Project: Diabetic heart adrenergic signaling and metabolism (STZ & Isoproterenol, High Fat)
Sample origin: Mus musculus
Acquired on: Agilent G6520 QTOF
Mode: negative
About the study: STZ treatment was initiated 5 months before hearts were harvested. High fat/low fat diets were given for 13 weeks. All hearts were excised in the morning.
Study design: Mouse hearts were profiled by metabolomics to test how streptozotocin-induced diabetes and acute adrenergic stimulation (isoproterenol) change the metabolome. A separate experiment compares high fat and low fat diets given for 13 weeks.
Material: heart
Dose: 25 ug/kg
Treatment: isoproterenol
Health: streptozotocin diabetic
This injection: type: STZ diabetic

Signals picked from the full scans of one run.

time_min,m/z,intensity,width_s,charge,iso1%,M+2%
10.26,357.826,1.4e3,29,-,-,-
10.26,360.111,1.2e3,10,-,-,-
10.26,152.928,1.1e3,33,-,-,-
10.26,991.922,8.3e2,44,-,-,-
10.28,325.019,1.3e3,16,-,-,-
10.28,750.518,1.2e3,23,-,-,-
10.28,367.227,1.0e3,13,-,-,-
10.28,777.531,8.6e2,27,-,-,-
10.30,152.876,3.7e3,26,-,-,-
10.30,295.073,1.8e3,12,-,-,-
10.30,519.092,1.2e3,17,-,-,-
10.30,135.023,8.6e2,7,-,-,-
10.31,888.531,4.7e3,37,-,-,-
10.31,421.211,2.1e3,32,-,-,-
10.31,1059.396,9.4e2,29,1,72,-
10.33,441.118,4.5e3,26,-,-,-
10.33,775.524,2.8e3,31,-,-,-
10.33,198.947,9.5e2,13,-,-,-
10.33,212.829,8.6e2,19,-,-,-
10.35,134.889,4.3e3,34,-,-,-
10.35,150.879,3.6e3,26,-,-,-
10.35,776.529,2.4e3,30,-,-,-
10.35,1061.393,1.1e3,30,1,56,50
10.35,957.565,9.8e2,5,-,-,-
10.35,118.965,9.0e2,29,-,-,-
10.35,703.464,8.5e2,15,-,-,-
10.36,209.015,2.1e3,15,-,-,-
10.36,1002.439,1.2e3,29,-,-,-
10.36,312.894,1.1e3,6,-,-,-
10.36,343.207,1.0e3,7,-,-,-
10.36,160.834,9.3e2,19,-,-,-
10.38,928.492,1.9e3,23,-,-,-
10.38,135.025,1.5e3,9,-,-,-
10.38,500.620,1.3e3,13,-,-,-
10.38,504.613,1.2e3,17,-,-,-
10.38,984.451,1.0e3,17,1,67,-
10.38,137.029,1.0e3,22,-,-,-
10.38,231.122,9.2e2,14,-,-,-
10.38,284.255,8.0e2,37,-,-,-
10.40,926.493,2.5e3,22,-,-,-
10.40,326.747,2.0e3,17,-,-,-
10.40,818.542,1.8e3,96,-,-,-
10.40,136.886,1.8e3,24,-,-,-
10.40,560.572,1.5e3,16,-,-,-
10.40,959.946,1.4e3,394,-,-,-
10.40,394.092,1.2e3,5,-,-,-
10.40,229.073,8.0e2,6,-,-,-
10.41,247.032,2.2e3,15,-,-,-
10.41,443.115,2.1e3,22,1,38,-
10.41,442.120,1.5e3,27,-,-,-
10.41,232.913,1.4e3,16,-,-,-
10.41,558.578,1.1e3,8,-,-,-
10.41,132.913,1.0e3,29,-,-,-
10.41,330.743,8.4e2,12,-,-,-
10.41,162.831,8.4e2,19,-,-,-
10.43,94.920,4.7e3,30,-,-,-
10.43,215.026,1.8e3,6,-,-,-
10.43,208.925,1.7e3,15,-,-,-
10.43,502.614,1.6e3,17,-,-,-
10.43,154.873,1.5e3,24,-,-,-
10.43,325.023,1.3e3,8,-,-,-
10.43,562.569,1.2e3,14,-,-,-
10.43,446.656,1.1e3,15,-,-,-
10.43,386.701,1.0e3,13,-,-,-
10.43,217.022,9.0e2,11,-,-,-
10.43,297.048,8.2e2,5,-,-,-
10.45,258.910,2.7e3,12,-,-,-
10.45,336.080,2.1e3,8,-,-,-
10.45,208.057,2.0e3,8,-,-,-
10.45,1003.435,1.8e3,27,1,58,-
10.45,215.023,1.8e3,17,-,-,-
10.45,312.896,1.8e3,6,-,-,-
10.45,272.784,1.6e3,17,-,-,-
10.45,927.497,1.4e3,18,-,-,-
10.45,208.836,1.3e3,16,-,-,-
10.45,986.450,1.2e3,23,1,53,-
10.45,160.054,1.2e3,8,-,-,-
10.45,335.074,1.1e3,8,-,-,-
10.45,249.028,1.1e3,10,-,-,-
10.45,749.508,9.6e2,32,-,-,-
10.45,125.996,8.9e2,10,-,-,-
10.45,265.132,8.6e2,8,-,-,-
10.45,210.922,8.2e2,15,-,-,-
10.46,944.483,3.5e3,35,1,95,42
10.46,861.522,3.4e3,28,1,58,-
10.46,172.950,2.0e3,34,-,-,-
10.46,272.786,1.9e3,9,-,-,-
10.46,245.104,1.8e3,8,-,-,-
10.46,328.743,1.8e3,16,-,-,-
10.46,444.659,1.7e3,17,-,-,-
10.46,442.661,1.7e3,14,-,-,-
10.46,210.832,1.5e3,20,-,-,-
10.46,929.493,1.4e3,27,1,49,-
10.46,345.076,1.2e3,21,-,-,-
10.46,96.917,1.2e3,29,-,-,-
10.46,164.029,1.0e3,14,-,-,-
10.46,257.913,9.6e2,4,-,-,-
10.46,217.108,9.6e2,12,-,-,-
10.46,384.703,9.3e2,13,-,-,-
10.46,819.547,9.0e2,43,-,-,-
